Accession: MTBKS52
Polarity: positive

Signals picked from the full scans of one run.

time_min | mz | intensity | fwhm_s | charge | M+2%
16.98 | 268.261 | 5.8e1 | 4 | - | -
16.98 | 678.223 | 2.3e1 | 3 | - | -
16.99 | 284.184 | 8.3e1 | 5 | - | -
16.99 | 240.232 | 5.2e1 | 4 | - | -
16.99 | 212.197 | 4.3e1 | 4 | - | -
16.99 | 431.318 | 3.8e1 | 3 | - | -
16.99 | 976.561 | 3.6e1 | 4 | - | -
16.99 | 629.559 | 3.0e1 | 5 | - | -
16.99 | 283.279 | 2.0e1 | 2 | - | -
17.00 | 341.891 | 8.0e1 | 3 | - | -
17.00 | 342.052 | 7.4e1 | 3 | - | -
17.00 | 392.311 | 6.4e1 | 4 | - | -
17.00 | 282.277 | 6.2e1 | 4 | - | -
17.00 | 376.316 | 5.7e1 | 5 | - | -
17.00 | 1274.922 | 5.4e1 | 3 | 1 | -
17.00 | 408.314 | 5.2e1 | 4 | - | -
17.00 | 254.247 | 5.1e1 | 4 | - | -
17.00 | 211.168 | 3.6e1 | 4 | - | -
17.00 | 1127.478 | 3.1e1 | 5 | - | -
17.00 | 1897.176 | 2.8e1 | 5 | - | -
17.00 | 1896.141 | 2.5e1 | 5 | - | -
17.01 | 649.651 | 8.8e1 | 3 | - | -
17.01 | 284.180 | 7.0e1 | 5 | - | -
17.01 | 376.322 | 5.2e1 | 4 | - | -
17.01 | 975.543 | 5.2e1 | 8 | - | -
17.01 | 175.148 | 4.8e1 | 5 | - | -
17.01 | 198.187 | 3.2e1 | 4 | - | -
17.01 | 928.539 | 3.1e1 | 3 | - | -
17.01 | 655.574 | 2.4e1 | 6 | - | -
17.01 | 671.616 | 2.3e1 | 4 | - | -
17.01 | 221.173 | 2.2e1 | 5 | - | -
17.01 | 193.159 | 5.2e1 | 4 | - | -
17.01 | 375.306 | 2.6e1 | 4 | - | -
17.02 | 593.405 | 5.1e1 | 7 | - | -
17.02 | 652.664 | 4.9e1 | 4 | - | -
17.02 | 659.618 | 2.9e1 | 5 | - | -
17.02 | 611.513 | 2.1e1 | 3 | - | -
17.03 | 622.431 | 2.1e1 | 4 | - | -
17.04 | 1066.552 | 5.7e1 | 6 | - | -
17.04 | 628.564 | 3.8e1 | 5 | - | -
17.04 | 560.516 | 3.7e1 | 5 | - | -
17.04 | 487.354 | 3.2e1 | 9 | - | -
17.04 | 533.465 | 3.1e1 | 4 | - | -
17.04 | 668.598 | 3.0e1 | 3 | - | -
17.04 | 414.271 | 2.1e1 | 8 | - | -
17.05 | 636.623 | 8.6e1 | 2 | - | -
17.05 | 568.577 | 6.3e1 | 5 | - | -
17.05 | 647.619 | 4.4e1 | 16 | - | -
17.05 | 928.529 | 4.0e1 | 3 | - | -
17.05 | 355.287 | 2.0e1 | 6 | - | -
17.05 | 703.688 | 2.0e1 | 5 | - | -
17.06 | 273.167 | 5.1e1 | 10 | - | -
17.06 | 635.623 | 5.0e1 | 3 | - | -
17.06 | 656.602 | 4.5e1 | 11 | - | -
17.06 | 680.676 | 4.3e1 | 5 | - | -
17.06 | 600.537 | 3.6e1 | 5 | - | -
17.06 | 855.453 | 2.8e1 | 6 | - | -
17.06 | 909.475 | 2.3e1 | 4 | - | -
17.06 | 732.739 | 2.1e1 | 6 | - | -
17.06 | 541.547 | 2.0e1 | 4 | - | -
17.06 | 827.400 | 2.0e1 | 16 | - | -
17.06 | 588.546 | 6.2e1 | 5 | - | -
17.06 | 613.507 | 6.2e1 | 6 | - | -
17.06 | 702.694 | 5.3e1 | 6 | - | -
17.06 | 567.572 | 4.2e1 | 5 | - | -
17.06 | 625.633 | 3.1e1 | 6 | - | -
17.07 | 638.635 | 6.9e1 | 6 | - | -
17.07 | 534.501 | 5.0e1 | 7 | - | -
17.07 | 651.637 | 4.6e1 | 5 | - | -
17.07 | 430.907 | 3.4e1 | 3 | - | -
17.07 | 586.524 | 2.8e1 | 8 | - | -
17.07 | 1007.554 | 2.8e1 | 6 | - | -
17.07 | 1001.496 | 2.8e1 | 5 | - | -
17.08 | 566.556 | 8.1e1 | 9 | - | -
17.08 | 590.555 | 7.4e1 | 7 | - | -
17.08 | 666.677 | 6.1e1 | 8 | - | -
17.08 | 915.450 | 4.8e1 | 5 | 1 | -
17.08 | 589.546 | 4.3e1 | 4 | - | -
17.08 | 229.140 | 4.1e1 | 11 | - | -
17.08 | 670.628 | 3.6e1 | 3 | - | -
17.08 | 569.581 | 3.6e1 | 5 | - | -
17.08 | 667.689 | 2.9e1 | 6 | - | -
17.08 | 498.493 | 2.7e1 | 6 | - | -
17.08 | 721.722 | 2.6e1 | 4 | - | -
17.08 | 544.471 | 2.2e1 | 6 | - | -
17.08 | 545.476 | 2.2e1 | 2 | - | -
17.09 | 663.457 | 8.0e1 | 7 | - | -
17.09 | 957.550 | 4.6e1 | 6 | - | -
17.09 | 510.499 | 4.6e1 | 8 | - | -
17.09 | 641.586 | 3.4e1 | 4 | - | -
17.09 | 714.687 | 3.2e1 | 7 | - | -
17.09 | 639.541 | 2.7e1 | 6 | - | -
17.09 | 1067.557 | 2.2e1 | 3 | - | -
17.10 | 623.612 | 6.1e1 | 7 | - | -
17.10 | 420.321 | 5.9e1 | 6 | - | -
17.10 | 664.462 | 5.7e1 | 4 | - | -
17.10 | 694.502 | 5.3e1 | 8 | - | -
17.10 | 663.656 | 4.4e1 | 7 | - | -
17.10 | 742.491 | 3.9e1 | 7 | - | -
17.10 | 102.091 | 2.2e1 | 20 | - | -
17.11 | 582.582 | 8.1e1 | 4 | - | -
17.11 | 602.555 | 7.5e1 | 8 | - | -
17.11 | 538.529 | 6.4e1 | 14 | - | -
17.11 | 658.623 | 6.3e1 | 7 | - | -
17.11 | 694.489 | 5.4e1 | 6 | - | -
17.11 | 588.537 | 5.3e1 | 4 | - | -
17.11 | 215.123 | 3.9e1 | 7 | - | -
17.11 | 653.669 | 3.5e1 | 10 | - | -
17.11 | 512.512 | 3.3e1 | 6 | 1 | -
17.11 | 612.640 | 2.9e1 | 4 | - | -
17.11 | 742.502 | 2.9e1 | 5 | - | -
17.12 | 624.638 | 8.3e1 | 13 | - | -
17.12 | 568.570 | 7.3e1 | 15 | - | -
17.12 | 652.656 | 6.6e1 | 7 | - | -
17.12 | 619.590 | 6.1e1 | 7 | - | -
17.12 | 654.624 | 5.0e1 | 4 | - | -
17.12 | 522.498 | 4.1e1 | 11 | - | -
17.12 | 684.200 | 3.8e1 | 3 | - | -
17.12 | 684.633 | 3.6e1 | 6 | - | -
17.12 | 744.710 | 3.4e1 | 3 | - | -
17.12 | 673.636 | 3.1e1 | 6 | - | -
17.12 | 598.628 | 2.7e1 | 3 | - | -
17.12 | 519.455 | 2.1e1 | 10 | - | -
17.12 | 580.575 | 9.0e1 | 11 | - | -
17.12 | 616.569 | 7.6e1 | 20 | - | -
17.12 | 704.692 | 5.0e1 | 9 | - | -
17.12 | 702.681 | 4.9e1 | 7 | - | -
17.12 | 589.533 | 4.5e1 | 14 | - | -
17.12 | 1027.564 | 4.3e1 | 5 | - | -
17.12 | 645.611 | 4.2e1 | 5 | - | -
17.12 | 549.512 | 4.0e1 | 5 | - | -
17.12 | 640.664 | 2.9e1 | 7 | - | -
17.12 | 521.473 | 2.8e1 | 4 | - | -
17.12 | 471.328 | 2.6e1 | 8 | - | -
17.13 | 692.697 | 6.3e1 | 8 | 1 | -
17.13 | 556.574 | 3.9e1 | 5 | - | -
17.13 | 537.508 | 3.2e1 | 5 | - | -
17.13 | 687.446 | 2.8e1 | 5 | - | -
17.13 | 304.974 | 2.5e1 | 7 | - | -
17.13 | 541.554 | 2.3e1 | 4 | - | -
17.13 | 566.881 | 2.1e1 | 5 | - | -
17.14 | 576.544 | 8.3e1 | 9 | 1 | -
17.14 | 614.550 | 5.6e1 | 5 | - | -
17.14 | 690.679 | 5.4e1 | 4 | - | -
17.14 | 420.316 | 5.0e1 | 12 | - | -
17.14 | 430.916 | 4.8e1 | 6 | - | -
17.14 | 600.533 | 4.4e1 | 5 | - | -
17.14 | 146.979 | 3.4e1 | 14 | - | -
17.14 | 587.525 | 3.0e1 | 10 | - | -
17.14 | 525.516 | 2.8e1 | 2 | - | -
17.14 | 685.193 | 2.8e1 | 11 | - | -
17.14 | 758.739 | 2.3e1 | 2 | - | -
17.14 | 867.433 | 2.3e1 | 7 | - | -
17.14 | 686.191 | 2.2e1 | 7 | - | -
17.15 | 554.560 | 6.8e1 | 14 | - | -
17.15 | 574.526 | 5.5e1 | 12 | - | -
17.15 | 534.492 | 4.8e1 | 11 | - | -
17.15 | 583.605 | 3.9e1 | 8 | - | -
17.15 | 487.358 | 3.9e1 | 5 | - | -
17.15 | 551.517 | 3.8e1 | 3 | - | -
17.15 | 584.594 | 3.7e1 | 12 | - | -
17.15 | 215.127 | 3.0e1 | 12 | - | -
17.15 | 598.619 | 2.9e1 | 6 | - | -
17.15 | 683.629 | 2.6e1 | 4 | - | -
17.15 | 422.335 | 2.3e1 | 4 | - | -
17.15 | 493.446 | 2.0e1 | 4 | - | -
17.16 | 536.504 | 7.5e1 | 3 | - | -
17.16 | 562.529 | 6.3e1 | 10 | - | -
17.16 | 443.320 | 5.2e1 | 11 | - | -
17.16 | 496.488 | 3.3e1 | 4 | - | -
17.16 | 539.534 | 3.0e1 | 6 | - | -
17.16 | 542.550 | 2.9e1 | 4 | - | -
17.16 | 584.488 | 2.7e1 | 5 | - | -
17.16 | 544.483 | 2.7e1 | 4 | - | -
17.16 | 528.543 | 2.6e1 | 5 | - | -
17.17 | 692.672 | 6.4e1 | 5 | - | -
17.17 | 633.603 | 5.8e1 | 12 | - | -
17.17 | 565.544 | 5.0e1 | 9 | - | -
17.17 | 645.600 | 4.8e1 | 3 | - | -
17.17 | 553.544 | 4.3e1 | 12 | - | -
17.17 | 627.559 | 4.1e1 | 8 | - | -
17.17 | 639.653 | 2.9e1 | 3 | - | -
17.17 | 508.471 | 2.8e1 | 4 | - | -
17.17 | 566.889 | 2.6e1 | 3 | - | -
17.17 | 689.161 | 2.5e1 | 6 | - | -
17.17 | 506.460 | 2.5e1 | 5 | - | -
17.17 | 527.537 | 2.4e1 | 6 | - | -
17.17 | 698.216 | 2.3e1 | 5 | - | -
17.17 | 226.951 | 8.8e1 | 9 | - | -
17.17 | 619.581 | 6.7e1 | 3 | - | -
17.17 | 588.542 | 6.7e1 | 14 | - | -
17.17 | 562.520 | 6.1e1 | 3 | - | -
17.17 | 728.705 | 3.4e1 | 5 | - | -
17.17 | 712.650 | 3.0e1 | 5 | - | -
17.17 | 697.654 | 2.7e1 | 4 | - | -
17.18 | 621.604 | 6.6e1 | 12 | - | -
17.18 | 581.570 | 5.7e1 | 5 | - | -
17.18 | 273.163 | 5.5e1 | 22 | - | -
17.18 | 719.695 | 2.8e1 | 6 | - | -
17.19 | 552.544 | 7.7e1 | 13 | - | -
17.19 | 617.572 | 5.4e1 | 6 | - | -
17.19 | 686.655 | 5.4e1 | 5 | - | -
17.19 | 551.524 | 5.0e1 | 5 | - | -
17.19 | 628.572 | 5.0e1 | 4 | - | -
17.19 | 670.614 | 4.8e1 | 5 | - | -
17.19 | 362.925 | 3.8e1 | 10 | - | -
17.19 | 182.190 | 3.4e1 | 15 | - | -
17.19 | 518.453 | 2.6e1 | 5 | - | -
17.20 | 688.661 | 6.7e1 | 12 | - | -
17.20 | 631.580 | 6.6e1 | 7 | - | -
17.20 | 531.394 | 4.8e1 | 3 | - | -
17.20 | 716.689 | 4.8e1 | 6 | - | -
17.20 | 570.587 | 4.7e1 | 5 | - | -
17.20 | 730.694 | 4.4e1 | 5 | - | -
17.20 | 679.698 | 4.0e1 | 5 | - | -
17.20 | 758.711 | 2.6e1 | 7 | - | -
17.20 | 488.380 | 2.2e1 | 7 | - | -
17.20 | 693.589 | 2.2e1 | 5 | - | -
17.21 | 582.589 | 8.2e1 | 14 | - | -
17.21 | 595.580 | 6.2e1 | 7 | - | -
17.21 | 443.326 | 5.8e1 | 10 | - | -
17.21 | 698.645 | 4.2e1 | 6 | - | -
17.21 | 669.609 | 4.1e1 | 6 | - | -
17.21 | 401.933 | 3.0e1 | 5 | - | -
17.21 | 555.560 | 2.9e1 | 12 | - | -
17.21 | 466.422 | 2.0e1 | 7 | - | -
17.22 | 609.606 | 6.8e1 | 18 | - | -
17.22 | 663.645 | 5.2e1 | 9 | - | -
17.22 | 512.509 | 4.2e1 | 10 | - | -
17.22 | 535.494 | 4.0e1 | 5 | - | -
17.22 | 599.529 | 3.5e1 | 5 | - | -
17.22 | 498.504 | 2.8e1 | 4 | - | -
17.23 | 624.628 | 8.4e1 | 6 | - | -
17.23 | 678.676 | 8.2e1 | 10 | - | -
17.23 | 550.524 | 6.9e1 | 10 | - | -
17.23 | 680.711 | 4.3e1 | 5 | - | -
17.23 | 598.517 | 3.2e1 | 4 | - | -
17.23 | 744.728 | 3.2e1 | 8 | - | -
17.23 | 695.703 | 3.1e1 | 3 | - | -
17.23 | 494.462 | 3.0e1 | 4 | - | -
17.23 | 726.671 | 2.9e1 | 12 | - | -
17.23 | 464.385 | 2.7e1 | 5 | - | -
17.23 | 650.645 | 8.9e1 | 20 | - | -
17.23 | 623.624 | 6.3e1 | 12 | - | -
17.23 | 526.521 | 4.8e1 | 5 | - | -
17.23 | 586.524 | 4.4e1 | 10 | - | -
17.23 | 587.507 | 4.3e1 | 4 | - | -
17.23 | 671.609 | 3.9e1 | 18 | - | -
17.23 | 612.534 | 3.4e1 | 6 | - | -
17.23 | 508.481 | 3.3e1 | 6 | 1 | -
17.23 | 355.281 | 3.0e1 | 5 | - | -
17.23 | 482.464 | 2.6e1 | 10 | - | -
17.23 | 619.439 | 2.6e1 | 10 | - | -
17.24 | 664.661 | 8.3e1 | 21 | - | -
17.24 | 652.667 | 6.5e1 | 6 | - | -
17.24 | 704.674 | 5.8e1 | 10 | - | -
17.24 | 548.512 | 5.7e1 | 35 | - | -
17.24 | 706.695 | 5.6e1 | 6 | - | -
17.24 | 642.579 | 5.6e1 | 9 | - | -
17.24 | 603.554 | 5.3e1 | 5 | - | -
17.24 | 718.702 | 5.1e1 | 8 | - | -
17.24 | 714.675 | 4.4e1 | 10 | - | -
17.24 | 625.642 | 4.3e1 | 8 | - | -
17.24 | 573.496 | 3.3e1 | 3 | - | -
17.24 | 558.500 | 3.0e1 | 5 | - | -
17.24 | 717.689 | 2.9e1 | 4 | - | -
17.24 | 571.482 | 2.9e1 | 13 | - | -
17.24 | 537.909 | 2.8e1 | 8 | - | -
17.24 | 605.893 | 2.6e1 | 11 | - | -
17.24 | 197.972 | 2.1e1 | 4 | - | -
17.25 | 593.574 | 6.2e1 | 18 | - | -
17.25 | 686.643 | 5.5e1 | 15 | - | -
17.25 | 589.536 | 4.9e1 | 7 | - | -
17.25 | 567.555 | 4.7e1 | 10 | - | -
17.25 | 569.577 | 4.3e1 | 4 | - | -
17.25 | 696.652 | 4.2e1 | 6 | - | -
17.25 | 934.523 | 3.4e1 | 4 | - | -
17.25 | 532.483 | 3.3e1 | 8 | - | -
17.25 | 217.102 | 2.5e1 | 5 | - | -
17.26 | 590.554 | 7.6e1 | 9 | - | -
17.26 | 591.556 | 6.1e1 | 9 | - | -
17.26 | 670.605 | 4.8e1 | 3 | - | -
17.26 | 541.545 | 2.8e1 | 9 | - | -
17.26 | 186.148 | 2.0e1 | 7 | - | -
17.27 | 618.588 | 9.2e1 | 17 | - | -
17.27 | 554.554 | 7.1e1 | 10 | - | -
17.27 | 577.537 | 5.1e1 | 3 | - | -
17.27 | 522.491 | 4.7e1 | 5 | - | -
17.27 | 537.508 | 3.8e1 | 12 | - | -
17.27 | 655.592 | 3.6e1 | 8 | - | -
17.27 | 498.899 | 2.9e1 | 6 | - | -
17.27 | 401.940 | 2.9e1 | 4 | - | -
17.27 | 523.490 | 2.8e1 | 5 | - | -
17.27 | 559.497 | 2.3e1 | 3 | - | -
17.28 | 676.662 | 8.4e1 | 14 | - | -
17.28 | 550.531 | 7.4e1 | 18 | - | -
17.28 | 469.920 | 4.5e1 | 13 | - | -
17.28 | 665.663 | 3.7e1 | 6 | - | -
17.28 | 533.475 | 2.7e1 | 17 | - | -
17.28 | 544.479 | 2.6e1 | 9 | - | -
17.28 | 699.653 | 2.3e1 | 3 | - | -
17.28 | 564.544 | 8.9e1 | 33 | - | -
17.28 | 635.621 | 5.9e1 | 14 | - | -
17.28 | 598.620 | 3.9e1 | 4 | - | -
17.28 | 487.365 | 3.9e1 | 10 | - | -
17.28 | 556.571 | 3.6e1 | 7 | - | -
17.28 | 634.865 | 2.7e1 | 8 | - | -
17.29 | 582.585 | 8.8e1 | 13 | - | -
17.29 | 362.929 | 4.8e1 | 5 | - | -
17.29 | 563.524 | 4.6e1 | 22 | - | -
17.29 | 546.494 | 4.1e1 | 16 | - | -
17.29 | 304.971 | 3.7e1 | 14 | - | -
17.29 | 523.503 | 3.2e1 | 8 | - | -
17.29 | 427.299 | 2.6e1 | 4 | - | -
17.30 | 646.619 | 8.6e1 | 23 | - | -
17.30 | 572.510 | 4.1e1 | 5 | - | -
17.30 | 700.672 | 3.9e1 | 3 | - | -
17.30 | 539.535 | 3.8e1 | 4 | - | -
17.30 | 740.707 | 3.0e1 | 5 | - | -
17.30 | 547.492 | 2.9e1 | 4 | - | -
17.30 | 703.687 | 2.4e1 | 9 | - | -
17.31 | 662.648 | 9.0e1 | 23 | 1 | -
17.31 | 644.607 | 7.2e1 | 7 | - | -
17.31 | 605.574 | 6.5e1 | 15 | - | -
17.31 | 645.603 | 5.1e1 | 9 | - | -
17.31 | 651.657 | 4.8e1 | 11 | - | -
17.31 | 659.627 | 4.6e1 | 12 | - | -
17.31 | 553.543 | 4.5e1 | 15 | - | -
17.31 | 512.519 | 3.6e1 | 7 | - | -
17.31 | 509.475 | 2.6e1 | 14 | - | -
17.31 | 498.887 | 2.4e1 | 5 | - | -
17.31 | 511.493 | 2.2e1 | 8 | - | -
17.32 | 637.635 | 5.8e1 | 21 | - | -
17.32 | 720.697 | 5.1e1 | 6 | - | -
17.32 | 413.261 | 4.9e1 | 4 | - | -
17.32 | 603.565 | 4.3e1 | 4 | - | -
17.32 | 686.519 | 4.1e1 | 3 | - | -
17.32 | 229.141 | 3.9e1 | 21 | - | -
17.32 | 510.494 | 3.8e1 | 19 | - | -
17.32 | 583.594 | 3.6e1 | 12 | - | -
17.32 | 440.939 | 2.6e1 | 8 | - | -
17.32 | 514.527 | 2.2e1 | 19 | - | -
17.33 | 638.642 | 6.8e1 | 3 | - | -
17.33 | 656.600 | 5.4e1 | 10 | - | -
17.33 | 579.560 | 4.9e1 | 5 | - | -
17.33 | 575.523 | 4.2e1 | 12 | - | -
17.33 | 532.478 | 3.8e1 | 5 | - | -
17.33 | 546.501 | 3.5e1 | 4 | - | -
17.33 | 506.470 | 2.9e1 | 5 | - | -
17.33 | 527.544 | 2.2e1 | 7 | - | -
17.33 | 750.527 | 2.0e1 | 3 | - | -
17.34 | 690.669 | 6.9e1 | 10 | - | -
17.34 | 536.511 | 6.6e1 | 9 | - | -
17.34 | 652.673 | 5.5e1 | 4 | - | -
17.34 | 577.548 | 5.3e1 | 6 | - | -
17.34 | 565.541 | 5.2e1 | 21 | - | -
17.34 | 510.501 | 4.2e1 | 4 | - | -
17.34 | 570.578 | 4.1e1 | 9 | - | -
17.34 | 611.630 | 3.8e1 | 11 | - | -
17.34 | 641.576 | 3.7e1 | 10 | - | -
17.34 | 811.490 | 3.6e1 | 2 | - | -
17.34 | 573.502 | 3.0e1 | 4 | - | -
17.34 | 215.123 | 2.8e1 | 4 | - | -
17.34 | 555.566 | 2.7e1 | 9 | - | -
17.34 | 717.691 | 2.4e1 | 4 | - | -
17.34 | 484.477 | 2.4e1 | 10 | - | -
17.34 | 217.107 | 2.1e1 | 4 | - | -
17.34 | 668.614 | 5.1e1 | 9 | - | -
17.34 | 647.623 | 5.0e1 | 13 | - | -
17.34 | 700.662 | 4.8e1 | 5 | - | -
17.34 | 600.536 | 4.6e1 | 9 | - | -
17.34 | 455.310 | 4.3e1 | 10 | - | -
17.34 | 744.721 | 4.0e1 | 5 | - | -
17.34 | 685.640 | 2.8e1 | 6 | - | -
17.34 | 933.520 | 2.7e1 | 4 | - | -
17.34 | 326.872 | 2.2e1 | 9 | - | -
17.34 | 530.456 | 2.1e1 | 5 | - | -
17.34 | 701.685 | 2.1e1 | 7 | - | -
17.35 | 645.591 | 6.2e1 | 9 | - | -
17.35 | 581.569 | 5.9e1 | 27 | - | -
17.35 | 823.541 | 3.6e1 | 7 | - | -
17.35 | 640.575 | 3.5e1 | 5 | - | -
17.35 | 719.678 | 3.0e1 | 5 | - | -
17.35 | 559.491 | 2.9e1 | 6 | - | -
17.35 | 774.781 | 2.0e1 | 5 | - | -
17.36 | 596.609 | 8.3e1 | 4 | - | -
17.36 | 590.557 | 8.2e1 | 16 | - | -
17.36 | 678.683 | 7.7e1 | 4 | - | -
17.36 | 621.609 | 7.4e1 | 16 | - | -
17.36 | 595.589 | 6.2e1 | 8 | - | -
17.36 | 603.552 | 5.6e1 | 5 | - | -
17.36 | 633.600 | 5.4e1 | 5 | - | -
17.36 | 549.502 | 4.1e1 | 4 | - | -
17.36 | 573.513 | 3.4e1 | 8 | - | -
17.36 | 639.669 | 3.3e1 | 9 | - | -
17.36 | 528.540 | 2.6e1 | 5 | - | -
17.36 | 537.910 | 2.3e1 | 5 | - | -
17.36 | 530.830 | 2.3e1 | 13 | - | -
17.37 | 602.558 | 7.2e1 | 8 | - | -
17.37 | 619.583 | 6.7e1 | 17 | - | -
